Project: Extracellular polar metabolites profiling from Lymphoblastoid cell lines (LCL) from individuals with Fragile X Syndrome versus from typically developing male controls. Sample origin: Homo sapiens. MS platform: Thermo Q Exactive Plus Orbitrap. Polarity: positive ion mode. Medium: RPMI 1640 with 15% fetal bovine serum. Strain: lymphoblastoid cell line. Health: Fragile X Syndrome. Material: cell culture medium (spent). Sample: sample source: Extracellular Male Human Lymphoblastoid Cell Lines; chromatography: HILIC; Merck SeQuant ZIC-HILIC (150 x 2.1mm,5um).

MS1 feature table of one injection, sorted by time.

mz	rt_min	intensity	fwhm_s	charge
167.034	11.68	2.9e4	9	-
205.086	11.68	2.6e4	23	-
217.053	11.70	8.7e4	25	-
286.993	11.70	4.5e4	32	-
104.037	11.70	3.1e4	76	-
195.059	11.73	7.1e4	22	-
162.076	11.73	3.4e4	118	-
91.095	11.73	2.6e4	12	-
314.084	11.75	1.4e5	53	-
229.009	11.75	4.8e4	35	-
275.025	11.75	4.2e4	19	-
152.107	11.75	2.5e4	32	-
340.883	11.75	2.3e4	13	-
235.051	11.78	3.9e4	22	-
319.001	11.78	3.5e4	18	-
154.097	11.78	2.7e4	13	-
181.014	11.80	2.3e4	9	-
165.067	11.80	2.3e4	9	-
136.112	11.80	2.1e4	10	-
230.175	11.80	1.8e4	18	-
114.066	11.83	3.3e5	9	-
189.134	11.83	3.2e5	20	1
164.920	11.83	7.4e4	10	-
176.092	11.83	3.7e4	9	-
185.128	11.83	2.5e4	10	-
160.133	11.83	2.2e4	10	-
150.112	11.83	2.1e4	12	-
113.112	11.83	2.0e4	6	-
230.102	11.85	2.7e4	20	-
137.082	11.85	2.1e4	16	-
357.249	11.87	3.7e4	18	-
79.022	11.87	2.8e4	34	-
190.050	11.87	2.8e4	18	-
153.138	11.87	2.5e4	16	-
172.112	11.87	2.3e4	31	-
74.095	11.90	7.0e4	34	-
183.110	11.90	4.6e4	16	-
759.220	11.90	2.9e4	53	-
144.102	11.92	1.5e5	20	-
205.092	11.92	4.0e4	16	-
188.129	11.92	2.5e4	16	-
188.139	11.95	4.4e4	16	-
205.118	11.95	3.6e4	15	-
164.128	11.95	3.3e4	50	-
131.090	11.95	2.8e4	23	-
159.076	11.95	2.4e4	12	-
188.092	11.95	2.4e4	15	-
192.174	11.95	2.4e4	9	-
237.954	11.97	4.9e4	50	-
124.938	11.97	2.9e4	28	-
155.047	11.97	2.8e4	19	-
134.060	11.97	2.2e4	26	-
180.102	12.00	3.4e4	39	-
373.244	12.00	2.7e4	18	-
126.077	12.02	3.1e4	18	-
236.957	12.05	6.9e4	51	-
284.888	12.05	4.1e4	28	-
215.157	12.05	3.1e4	23	-
240.142	12.05	3.0e4	70	-
122.060	12.05	3.0e4	16	-
188.107	12.05	2.7e4	20	-
216.878	12.07	3.4e4	35	-
132.981	12.07	2.5e4	15	-
138.102	12.07	2.2e4	18	-
760.217	12.07	2.1e4	9	-
203.006	12.09	8.0e4	48	-
234.917	12.09	4.8e4	22	-
154.922	12.09	3.2e4	37	-
195.138	12.09	2.9e4	23	-
382.865	12.09	2.7e4	31	-
154.122	12.09	2.7e4	15	-
300.891	12.09	2.6e4	38	-
124.041	12.12	9.1e4	37	-
223.954	12.12	4.2e4	45	-
166.064	12.12	4.1e4	146	-
130.164	12.12	3.4e4	23	-
174.131	12.12	3.3e4	76	-
141.113	12.12	2.9e4	32	-
164.107	12.12	2.5e4	16	-
162.907	12.12	2.3e4	37	-
137.082	12.12	2.3e4	7	-
168.946	12.14	3.3e4	26	-
167.118	12.14	2.9e4	15	-
123.092	12.14	2.7e4	31	-
186.912	12.17	9.9e4	40	-
102.055	12.17	6.4e4	10	-
180.904	12.17	4.1e4	56	-
242.907	12.17	3.9e4	32	-
113.103	12.17	3.2e4	35	-
201.160	12.17	2.9e4	28	-
157.170	12.17	2.1e4	12	-
177.102	12.19	9.7e4	45	-
161.079	12.19	9.4e4	44	-
186.008	12.19	3.6e4	45	-
261.121	12.19	2.1e4	16	-
164.930	12.22	3.9e5	48	-
132.065	12.22	3.4e5	9	-
148.060	12.22	2.3e5	9	-
203.150	12.22	2.1e5	9	-
162.112	12.22	1.8e5	9	-
157.097	12.22	1.5e5	9	-
168.069	12.22	1.4e5	18	-
164.920	12.22	1.2e5	12	-
167.154	12.22	1.2e5	16	-
170.081	12.22	1.0e5	9	-
156.149	12.22	9.4e4	9	-
133.061	12.22	7.4e4	12	-
143.118	12.22	6.2e4	31	-
182.081	12.22	5.6e4	13	-
186.944	12.22	5.4e4	40	-
176.091	12.22	5.2e4	10	-
213.159	12.22	4.4e4	61	-
186.196	12.22	4.3e4	41	-
133.133	12.22	4.1e4	16	-
146.092	12.22	4.0e4	38	-
160.097	12.22	4.0e4	63	-
210.196	12.22	3.5e4	64	-
252.144	12.22	3.4e4	19	-
166.097	12.22	3.3e4	42	-
154.097	12.22	3.3e4	19	-
158.081	12.22	3.2e4	25	-
160.181	12.22	3.2e4	29	-
167.107	12.22	3.0e4	60	-
403.425	12.22	3.0e4	23	-
136.112	12.22	2.9e4	20	-
89.073	12.22	2.8e4	32	-
155.081	12.22	2.7e4	20	-
286.212	12.22	2.4e4	10	-
144.927	12.24	9.1e4	44	-
201.972	12.24	5.1e4	38	-
226.904	12.24	4.1e4	34	-
105.034	12.24	2.9e4	20	-
110.097	12.24	2.6e4	6	-
222.920	12.26	3.9e4	34	-
120.972	12.26	3.7e4	48	-
238.952	12.26	3.0e4	13	-
206.190	12.26	3.0e4	45	-
188.107	12.26	2.9e4	38	-
154.912	12.26	2.7e4	13	-
188.092	12.26	2.1e4	10	-
708.509	12.29	4.5e4	83	-
99.100	12.29	3.8e4	77	-
130.164	12.29	3.5e4	7	-
286.237	12.29	3.1e4	41	-
214.099	12.29	2.4e4	29	-
122.006	12.31	4.8e4	47	-
184.889	12.31	4.6e4	32	-
340.883	12.31	2.7e4	16	-
325.160	12.34	1.0e5	19	-
487.213	12.34	6.8e4	16	-
186.112	12.34	3.3e4	45	-
258.938	12.34	3.2e4	31	-
185.128	12.34	2.5e4	10	-
126.091	12.36	5.1e4	99	-
347.142	12.36	4.4e4	20	-
130.154	12.36	4.1e4	76	-
285.200	12.36	3.5e4	50	-
709.513	12.36	2.7e4	56	-
205.086	12.36	2.6e4	41	-
150.027	12.41	4.0e4	74	-
88.079	12.41	3.8e4	15	-
252.144	12.41	3.0e4	16	-
200.012	12.41	2.9e4	19	-
279.101	12.41	2.6e4	20	-
197.153	12.41	2.5e4	12	-
190.097	12.44	4.2e4	38	-
120.102	12.44	2.7e4	22	-
147.105	12.46	5.5e4	15	-
249.067	12.46	4.5e4	23	-
106.086	12.46	4.1e4	92	-
196.126	12.46	3.7e4	64	-
152.082	12.46	3.4e4	74	-
152.107	12.46	2.9e4	31	-
189.134	12.48	1.7e5	19	-
132.077	12.48	1.3e5	10	-
130.164	12.48	3.4e4	15	-
87.044	12.48	3.2e4	147	-
123.055	12.51	3.3e5	125	-
130.081	12.51	7.0e4	7	-
186.196	12.51	3.4e4	35	-
190.050	12.51	2.9e4	15	-
101.108	12.53	9.3e4	23	-
255.097	12.53	5.0e4	28	-
245.057	12.53	4.3e4	19	-
192.138	12.53	4.3e4	44	-
313.175	12.53	3.6e4	58	-
685.201	12.53	3.6e4	121	-
157.080	12.53	3.0e4	18	-
138.102	12.53	2.9e4	28	-
147.055	12.53	2.5e4	22	-
155.047	12.53	2.4e4	28	-
231.069	12.56	1.4e5	26	-
147.119	12.56	1.0e5	17	-
130.091	12.56	7.6e4	15	-
289.053	12.56	7.0e4	22	-
173.128	12.56	5.9e4	17	-
368.221	12.56	5.3e4	12	-
156.102	12.56	4.7e4	91	-
267.059	12.56	4.2e4	19	-
185.069	12.56	4.1e4	7	-
435.145	12.56	3.7e4	12	-
174.112	12.56	3.1e4	31	-
133.101	12.56	3.1e4	54	-
150.112	12.56	3.0e4	13	-
129.139	12.56	2.7e4	19	-
358.200	12.58	1.9e5	15	1
250.051	12.58	1.7e5	23	-
311.035	12.58	1.4e5	22	-
359.164	12.58	1.3e5	16	-
148.110	12.58	1.1e5	16	-
244.059	12.58	7.2e4	17	-
207.050	12.58	5.8e4	10	-
349.137	12.58	5.6e4	15	-
204.134	12.58	4.3e4	12	-
276.054	12.58	3.8e4	22	-
289.041	12.58	3.7e4	25	-
215.157	12.58	2.8e4	16	-
184.169	12.58	2.5e4	29	-
179.126	12.58	2.4e4	13	-
246.181	12.61	3.2e5	16	1
131.086	12.61	1.2e5	6	-
244.097	12.61	1.0e5	105	-
209.074	12.61	7.9e4	23	-
371.119	12.61	6.1e4	13	-
365.105	12.61	5.2e4	31	-
225.014	12.61	5.2e4	20	-
322.991	12.61	4.9e4	26	-
315.187	12.61	4.9e4	13	-
235.080	12.61	4.6e4	28	-
272.258	12.61	3.8e4	73	-
399.156	12.61	3.7e4	13	-
358.233	12.61	3.5e4	79	-
212.106	12.61	3.4e4	12	-
244.022	12.61	3.3e4	23	-
168.123	12.61	3.1e4	64	-
301.009	12.61	2.9e4	17	-
131.156	12.61	2.4e4	25	-
112.076	12.63	1.1e5	26	-
337.169	12.63	5.6e4	13	-
174.124	12.63	5.3e4	16	-
85.065	12.63	3.0e4	10	-
430.994	12.63	2.6e4	19	-
213.148	12.63	2.3e4	16	-
210.108	12.65	6.8e4	25	-
146.092	12.65	3.0e4	26	-
297.040	12.68	4.4e4	23	-
251.135	12.68	3.6e4	20	-
79.022	12.68	3.0e4	25	-
164.107	12.68	2.8e4	41	-
108.057	12.68	2.5e4	10	-
519.370	12.70	3.5e4	66	-
130.164	12.70	3.3e4	6	-
163.123	12.70	3.2e4	63	-
275.095	12.70	2.5e4	9	-
128.071	12.73	1.9e5	17	-
333.017	12.73	3.1e4	23	-
166.097	12.73	3.0e4	22	-
160.152	12.73	2.4e4	16	-
192.175	12.73	2.1e4	10	-
107.967	12.75	3.7e4	63	-
154.097	12.75	3.4e4	12	-
214.099	12.75	3.4e4	23	-
186.149	12.75	2.1e4	10	-
226.904	12.78	2.7e4	17	-
154.922	12.80	4.0e4	7	-
137.107	12.80	3.1e4	12	-
188.129	12.80	2.9e4	16	-
285.200	12.82	3.3e4	10	-
108.081	12.85	5.2e4	51	-
122.006	12.85	5.0e4	13	-
237.954	12.85	3.7e4	15	-
184.889	12.85	2.8e4	19	-
152.107	12.87	4.6e4	12	-
224.111	12.87	4.0e4	73	-
126.074	12.87	3.7e4	20	-
140.070	12.87	2.5e4	15	-
124.041	12.90	9.8e4	13	-
153.091	12.90	4.0e4	25	-
175.107	12.92	2.1e5	23	-
317.059	12.92	1.5e5	17	-
295.077	12.92	5.0e4	27	-
293.013	12.92	4.3e4	10	-
254.018	12.92	4.1e4	10	-
167.118	12.92	3.2e4	23	-
339.041	12.95	5.1e4	16	-
186.008	12.95	4.2e4	23	-
114.104	12.95	4.1e4	58	-
403.425	12.95	3.6e4	22	-
252.143	12.95	3.3e4	6	-
108.057	12.95	2.9e4	16	-
167.107	12.95	2.3e4	15	-
83.050	12.97	3.8e4	136	-
123.092	12.97	3.2e4	28	-
141.066	12.99	4.8e4	17	-
759.220	12.99	3.6e4	30	-
104.037	12.99	2.6e4	19	-
175.100	13.02	1.7e5	23	-
175.139	13.02	1.5e5	22	-
235.056	13.02	1.0e5	30	-
175.136	13.04	2.4e5	20	-
175.096	13.04	2.2e5	10	-
175.103	13.04	2.1e5	20	-
387.210	13.04	1.2e5	23	-
513.153	13.04	4.9e4	23	-
471.137	13.04	4.7e4	26	-
213.159	13.04	4.7e4	28	-
101.116	13.04	4.3e4	95	-
74.102	13.04	4.2e4	12	-
160.097	13.04	3.8e4	13	-
350.234	13.07	1.8e5	17	1
175.192	13.07	1.4e5	25	-
219.028	13.07	4.5e4	25	-
74.024	13.07	4.2e4	14	-
274.060	13.07	3.4e4	13	-
123.081	13.07	3.3e4	13	-
272.065	13.09	8.4e4	22	-
697.452	13.09	6.5e4	13	-
127.123	13.09	6.3e4	29	-
741.414	13.09	6.2e4	14	-
368.195	13.09	5.8e4	25	-
231.038	13.09	5.7e4	23	-
388.202	13.09	5.5e4	12	-
396.227	13.09	4.5e4	14	-
408.187	13.09	4.4e4	10	-
405.149	13.11	2.5e5	22	-
523.341	13.11	1.9e5	13	1
719.434	13.11	1.1e5	10	-
407.145	13.11	1.1e5	23	-
74.095	13.11	9.8e4	22	-
393.181	13.11	6.9e4	23	-
589.287	13.11	5.7e4	20	-
87.079	13.11	4.4e4	20	-
96.056	13.11	2.7e4	14	-
157.108	13.14	4.0e5	23	-
213.074	13.14	1.5e5	27	-
180.074	13.14	1.4e5	25	-
601.243	13.14	7.8e4	14	-
220.106	13.14	6.7e4	16	-
469.189	13.14	5.4e4	14	-
157.145	13.14	5.3e4	17	-
164.128	13.14	4.5e4	36	-
175.131	13.16	2.4e5	27	-
545.325	13.16	1.8e5	14	1
406.147	13.16	1.6e5	22	-
567.306	13.16	1.4e5	16	-
415.175	13.16	1.1e5	26	-
579.260	13.16	6.8e4	16	-
685.200	13.16	4.5e4	10	-
198.098	13.16	4.2e4	22	-
198.112	13.16	3.0e4	20	-
179.090	13.19	4.0e5	30	-
175.106	13.19	3.5e5	12	-
131.129	13.19	1.8e5	33	-
238.114	13.19	1.6e5	30	-
371.200	13.19	1.3e5	19	-
237.080	13.19	7.9e4	35	-
79.022	13.19	4.8e4	41	-
73.063	13.19	4.2e4	19	-
581.256	13.19	4.0e4	13	-
150.055	13.19	4.0e4	17	-
449.155	13.19	3.9e4	12	-
133.134	13.19	2.6e4	13	-
105.034	13.19	2.6e4	9	-
393.193	13.21	3.4e5	23	1
114.103	13.21	2.7e5	23	-
175.134	13.21	1.9e5	19	-
491.170	13.21	8.4e4	26	-
427.131	13.21	8.3e4	19	-
175.151	13.21	7.1e4	9	-
428.130	13.21	6.1e4	23	-
201.134	13.21	5.1e4	20	-
102.055	13.21	4.3e4	16	-
165.102	13.21	3.9e4	35	-
164.120	13.23	3.8e4	17	-
175.094	13.26	1.7e5	19	-
273.062	13.26	5.2e4	30	-
185.165	13.26	4.4e4	104	-
254.092	13.26	3.7e4	19	-
252.143	13.26	3.2e4	19	-
74.099	13.28	1.9e5	7	-
124.041	13.28	9.0e4	20	-
254.018	13.28	3.5e4	16	-
196.091	13.28	3.3e4	10	-
339.041	13.33	6.2e4	19	-
259.075	13.33	5.8e4	20	-
137.107	13.33	4.7e4	82	-
241.064	13.35	9.4e4	20	-
253.020	13.35	8.1e4	38	-
168.138	13.35	3.9e4	115	-
148.060	13.35	3.8e4	95	-
210.196	13.35	2.8e4	15	-
325.047	13.38	4.2e4	22	-
166.123	13.38	2.7e4	22	-
170.092	13.40	3.7e4	137	-
293.013	13.43	3.6e4	10	-
658.237	13.43	2.5e4	10	-
124.042	13.45	7.7e4	12	-
181.122	13.45	2.8e4	15	-
96.056	13.45	2.5e4	9	-
322.258	13.45	2.1e4	25	-
